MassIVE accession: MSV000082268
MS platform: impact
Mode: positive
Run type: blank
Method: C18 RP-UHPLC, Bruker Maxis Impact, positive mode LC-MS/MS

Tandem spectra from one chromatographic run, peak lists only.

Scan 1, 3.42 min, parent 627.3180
Peak m/z: 541.005; 542.016; 569.312; 623.027; 624.034; 625.031; 627.320
Intensity: 5; 8; 5; 7; 100; 20; 100

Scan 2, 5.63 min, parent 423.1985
Peak m/z: 297.487; 331.217; 423.199
Intensity: 4; 6; 100

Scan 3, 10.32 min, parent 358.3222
Peak m/z: 117.960; 161.097; 203.143; 217.157; 219.175; 220.177; 273.219; 343.299
Intensity: 4; 7; 14; 9; 100; 24; 17; 9

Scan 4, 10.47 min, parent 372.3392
Peak m/z: 217.159; 233.189; 234.191
Intensity: 30; 100; 20

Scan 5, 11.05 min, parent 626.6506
Peak m/z: 190.903; 456.992; 478.989; 540.004; 541.007; 542.010; 559.030; 622.022; 623.032; 624.033; 625.040
Intensity: 13; 4; 5; 6; 14; 9; 7; 6; 100; 55; 10

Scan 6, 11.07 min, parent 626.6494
Peak m/z: 190.900; 477.987; 478.986; 540.005; 541.004; 542.017; 559.020; 560.012; 622.027; 623.032; 624.034; 625.030
Intensity: 10; 6; 8; 5; 14; 6; 4; 4; 4; 100; 64; 9
